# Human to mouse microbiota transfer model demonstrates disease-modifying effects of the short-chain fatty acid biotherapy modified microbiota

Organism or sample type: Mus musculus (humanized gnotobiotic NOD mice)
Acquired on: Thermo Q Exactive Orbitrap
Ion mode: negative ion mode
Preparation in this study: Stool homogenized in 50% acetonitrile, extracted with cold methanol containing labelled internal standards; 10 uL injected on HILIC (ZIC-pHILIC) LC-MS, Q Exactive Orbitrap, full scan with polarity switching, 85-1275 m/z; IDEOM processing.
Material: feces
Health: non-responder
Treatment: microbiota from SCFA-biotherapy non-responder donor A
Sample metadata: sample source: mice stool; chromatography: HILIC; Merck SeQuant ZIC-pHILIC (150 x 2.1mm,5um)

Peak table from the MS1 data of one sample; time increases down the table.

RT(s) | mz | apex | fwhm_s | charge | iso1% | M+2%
773 | 140.978 | 1.4e6 | 106 | - | - | -
773 | 162.077 | 9.4e5 | 15 | - | - | -
774 | 284.076 | 7.3e5 | 72 | - | - | -
774 | 231.099 | 6.9e5 | 27 | - | - | -
774 | 311.077 | 3.4e5 | 26 | - | - | -
775 | 203.093 | 3.8e5 | 35 | - | - | -
775 | 225.049 | 3.8e5 | 26 | - | - | -
775 | 267.097 | 2.8e5 | 40 | - | - | -
775 | 186.088 | 2.5e5 | 11 | - | - | -
776 | 283.046 | 3.2e5 | 34 | - | - | -
776 | 284.045 | 1.2e6 | 18 | - | - | -
776 | 242.067 | 9.7e5 | 76 | - | - | -
776 | 348.081 | 8.1e5 | 15 | - | - | -
776 | 319.115 | 5.5e5 | 27 | - | - | -
776 | 468.173 | 5.5e5 | 52 | - | - | -
776 | 307.097 | 4.8e5 | 17 | - | - | -
776 | 99.045 | 4.0e5 | 15 | - | - | -
776 | 183.028 | 3.3e5 | 15 | - | - | -
776 | 121.041 | 3.3e5 | 31 | - | - | -
777 | 220.119 | 1.9e6 | 14 | 1 | 16 | -
777 | 255.062 | 3.1e5 | 14 | - | - | -
778 | 158.119 | 1.6e6 | 12 | - | - | -
778 | 245.114 | 1.4e6 | 65 | - | - | -
778 | 185.012 | 6.9e5 | 15 | - | - | -
778 | 289.069 | 6.5e5 | 18 | - | - | -
778 | 167.021 | 6.0e5 | 15 | - | - | -
778 | 232.093 | 4.3e5 | 45 | - | - | -
778 | 308.013 | 3.2e5 | 12 | - | - | -
778 | 545.171 | 2.8e5 | 17 | - | - | -
779 | 253.093 | 1.7e6 | 24 | - | - | -
779 | 113.036 | 1.3e6 | 15 | - | - | -
779 | 288.122 | 1.1e6 | 40 | - | - | -
779 | 167.997 | 3.5e5 | 15 | - | - | -
779 | 389.130 | 2.6e5 | 24 | - | - | -
779 | 368.099 | 2.6e5 | 25 | - | - | -
780 | 327.103 | 5.8e5 | 17 | - | - | -
780 | 350.109 | 3.1e5 | 47 | - | - | -
780 | 406.074 | 2.6e5 | 80 | - | - | -
780 | 327.156 | 2.6e5 | 22 | - | - | -
781 | 152.996 | 1.4e6 | 15 | - | - | -
781 | 239.077 | 9.0e5 | 32 | - | - | -
781 | 242.041 | 7.0e5 | 17 | - | - | -
781 | 123.056 | 6.5e5 | 18 | - | - | -
781 | 330.131 | 3.8e5 | 55 | - | - | -
781 | 328.133 | 2.9e5 | 19 | - | - | -
782 | 202.049 | 2.3e6 | 17 | 1 | 10 | 29
782 | 94.981 | 1.9e6 | 41 | - | - | -
782 | 239.056 | 1.6e6 | 19 | 1 | 12 | -
782 | 132.067 | 4.8e5 | 16 | - | - | -
782 | 469.170 | 3.3e5 | 13 | - | - | -
782 | 201.088 | 3.1e5 | 28 | - | - | -
782 | 256.119 | 2.7e5 | 23 | - | - | -
782 | 165.019 | 2.6e5 | 6 | - | - | -
783 | 362.183 | 1.6e6 | 18 | 1 | 23 | -
783 | 343.031 | 6.7e5 | 15 | - | - | -
783 | 187.023 | 3.2e5 | 27 | - | - | -
783 | 195.039 | 2.7e5 | 16 | - | - | -
784 | 144.067 | 1.1e6 | 19 | - | - | -
784 | 202.083 | 5.9e5 | 22 | - | - | -
784 | 89.024 | 5.1e5 | 91 | - | - | -
784 | 230.114 | 3.8e5 | 15 | - | - | -
784 | 384.165 | 3.5e5 | 17 | - | - | -
784 | 413.108 | 2.9e5 | 25 | - | - | -
784 | 195.077 | 2.9e5 | 30 | - | - | -
784 | 317.085 | 2.8e5 | 40 | - | - | -
785 | 258.109 | 1.1e6 | 19 | - | - | -
785 | 296.087 | 1.1e6 | 21 | - | - | -
785 | 229.083 | 4.7e5 | 62 | - | - | -
785 | 345.108 | 2.8e5 | 13 | - | - | -
785 | 186.077 | 2.6e5 | 35 | - | - | -
786 | 190.094 | 8.1e5 | 18 | - | - | -
786 | 429.148 | 2.9e5 | 50 | - | - | -
786 | 275.076 | 8.6e5 | 26 | - | - | -
786 | 362.109 | 2.9e5 | 25 | - | - | -
787 | 201.040 | 1.9e6 | 18 | - | - | -
787 | 145.062 | 6.0e5 | 23 | - | - | -
787 | 313.096 | 5.3e5 | 22 | - | - | -
787 | 451.328 | 4.8e5 | 130 | 1 | 31 | -
787 | 318.067 | 3.4e5 | 25 | - | - | -
787 | 309.083 | 2.7e5 | 108 | - | - | -
788 | 180.981 | 2.2e6 | 15 | - | - | -
788 | 211.028 | 5.2e5 | 14 | - | - | -
788 | 391.074 | 3.1e5 | 20 | - | - | -
788 | 223.022 | 3.0e5 | 16 | - | - | -
788 | 246.044 | 2.9e5 | 22 | - | - | -
788 | 369.129 | 2.7e5 | 12 | - | - | -
788 | 415.173 | 2.6e5 | 27 | - | - | -
789 | 411.058 | 6.0e5 | 20 | - | - | -
789 | 279.073 | 4.1e5 | 29 | - | - | -
790 | 156.943 | 7.7e5 | 145 | - | - | -
790 | 300.072 | 4.8e5 | 38 | - | - | -
790 | 234.061 | 3.8e5 | 26 | - | - | -
790 | 175.025 | 3.5e5 | 35 | - | - | -
790 | 222.915 | 3.4e5 | 79 | - | - | -
790 | 279.135 | 3.3e5 | 11 | - | - | -
790 | 450.127 | 2.9e5 | 40 | - | - | -
791 | 202.072 | 1.8e6 | 73 | - | - | -
791 | 173.093 | 8.2e5 | 21 | - | - | -
791 | 450.161 | 2.9e5 | 39 | - | - | -
791 | 378.140 | 2.7e5 | 51 | - | - | -
792 | 295.104 | 1.7e6 | 50 | - | - | -
792 | 164.039 | 1.0e6 | 15 | - | - | -
792 | 428.142 | 9.2e5 | 34 | - | - | -
792 | 343.103 | 6.1e5 | 35 | - | - | -
793 | 403.103 | 6.4e5 | 15 | - | - | -
793 | 377.109 | 4.9e5 | 17 | - | - | -
793 | 359.075 | 4.7e5 | 45 | - | - | -
793 | 409.208 | 2.7e5 | 28 | - | - | -
794 | 256.059 | 4.6e5 | 15 | - | - | -
794 | 311.100 | 3.8e5 | 66 | - | - | -
795 | 244.046 | 9.4e5 | 13 | - | - | -
796 | 272.173 | 1.0e6 | 21 | - | - | -
796 | 209.045 | 9.7e5 | 25 | - | - | -
796 | 285.109 | 8.2e5 | 35 | - | - | -
796 | 165.055 | 4.8e5 | 41 | - | - | -
796 | 232.026 | 3.6e5 | 19 | - | - | -
796 | 165.020 | 3.0e5 | 14 | - | - | -
796 | 466.156 | 2.7e5 | 81 | - | - | -
796 | 256.094 | 7.0e5 | 26 | - | - | -
796 | 167.045 | 4.4e5 | 35 | - | - | -
796 | 87.009 | 3.2e5 | 11 | - | - | -
797 | 340.114 | 3.7e5 | 28 | - | - | -
797 | 344.098 | 3.4e5 | 35 | - | - | -
797 | 713.472 | 3.2e5 | 92 | - | - | -
797 | 352.125 | 3.0e5 | 26 | - | - | -
797 | 307.090 | 2.6e5 | 11 | - | - | -
798 | 174.077 | 1.3e6 | 17 | - | - | -
798 | 335.123 | 6.3e5 | 16 | 1 | 24 | -
798 | 329.087 | 2.7e5 | 55 | - | - | -
799 | 489.146 | 3.1e5 | 26 | - | - | -
800 | 244.167 | 2.1e6 | 17 | 1 | 14 | -
800 | 232.082 | 1.8e6 | 52 | - | - | -
800 | 221.012 | 6.3e5 | 18 | - | - | -
800 | 378.167 | 3.6e5 | 17 | - | - | -
800 | 365.135 | 2.7e5 | 33 | - | - | -
801 | 321.081 | 6.2e5 | 32 | - | - | -
801 | 299.136 | 5.1e5 | 21 | - | - | -
802 | 137.987 | 3.7e5 | 14 | - | - | -
802 | 335.079 | 3.3e5 | 25 | - | - | -
803 | 115.004 | 7.1e5 | 23 | - | - | -
803 | 87.009 | 3.3e5 | 5 | - | - | -
803 | 192.088 | 2.6e5 | 24 | - | - | -
804 | 330.080 | 7.7e5 | 26 | - | - | -
805 | 189.077 | 5.5e5 | 51 | - | - | -
805 | 448.108 | 4.9e5 | 15 | - | - | -
805 | 327.117 | 3.6e5 | 23 | - | - | -
806 | 318.131 | 2.4e6 | 35 | 1 | 14 | -
806 | 399.151 | 3.0e5 | 26 | - | - | -
806 | 334.078 | 2.0e6 | 26 | - | - | -
806 | 309.102 | 8.4e5 | 21 | - | - | -
806 | 366.046 | 4.7e5 | 23 | - | - | -
806 | 279.096 | 4.2e5 | 43 | - | - | -
806 | 162.077 | 3.8e5 | 28 | - | - | -
807 | 345.080 | 7.6e5 | 85 | - | - | -
807 | 324.131 | 3.4e5 | 43 | - | - | -
807 | 236.057 | 3.1e5 | 37 | - | - | -
808 | 440.255 | 1.4e6 | 42 | - | - | -
808 | 235.046 | 7.3e5 | 21 | - | - | -
808 | 427.128 | 6.1e5 | 19 | - | - | -
808 | 351.039 | 5.0e5 | 17 | - | - | -
808 | 310.115 | 3.7e5 | 21 | - | - | -
808 | 87.009 | 3.4e5 | 5 | - | - | -
808 | 331.198 | 3.3e5 | 16 | - | - | -
808 | 368.045 | 3.0e5 | 28 | - | - | -
809 | 238.072 | 1.8e6 | 13 | - | - | -
809 | 220.082 | 7.8e5 | 53 | - | - | -
809 | 364.049 | 7.4e5 | 20 | - | - | -
809 | 405.048 | 6.7e5 | 19 | - | - | -
809 | 197.045 | 6.6e5 | 57 | - | - | -
809 | 159.066 | 5.4e5 | 43 | - | - | -
809 | 355.150 | 5.4e5 | 19 | - | - | -
809 | 250.038 | 2.7e5 | 18 | - | - | -
810 | 373.208 | 5.1e5 | 16 | - | - | -
810 | 205.083 | 4.8e5 | 21 | - | - | -
810 | 452.141 | 3.8e5 | 100 | - | - | -
811 | 418.147 | 1.3e6 | 31 | - | - | -
811 | 163.025 | 7.9e5 | 20 | - | - | -
811 | 297.107 | 6.2e5 | 35 | - | - | -
811 | 94.030 | 3.3e5 | 49 | - | - | -
811 | 310.078 | 2.7e5 | 26 | - | - | -
812 | 345.142 | 3.4e5 | 30 | - | - | -
813 | 226.083 | 1.0e6 | 16 | - | - | -
813 | 195.008 | 4.9e5 | 15 | - | - | -
814 | 284.125 | 2.4e6 | 18 | 1 | 13 | -
814 | 187.061 | 1.6e6 | 42 | - | - | -
814 | 274.056 | 6.2e5 | 25 | - | - | -
814 | 217.018 | 3.2e5 | 20 | - | - | -
814 | 306.107 | 2.9e5 | 13 | - | - | -
814 | 248.065 | 2.7e5 | 17 | - | - | -
814 | 237.042 | 2.6e5 | 28 | - | - | -
814 | 390.152 | 2.6e5 | 20 | - | - | -
815 | 212.056 | 1.6e6 | 37 | - | - | -
815 | 273.146 | 8.9e5 | 15 | - | - | -
815 | 441.259 | 4.2e5 | 43 | - | - | -
815 | 326.087 | 3.4e5 | 32 | - | - | -
815 | 331.081 | 2.7e5 | 56 | - | - | -
815 | 349.023 | 2.6e5 | 22 | - | - | -
816 | 301.105 | 1.9e6 | 29 | 1 | 15 | -
816 | 362.133 | 8.8e5 | 17 | 1 | 18 | -
816 | 264.055 | 3.7e5 | 46 | - | - | -
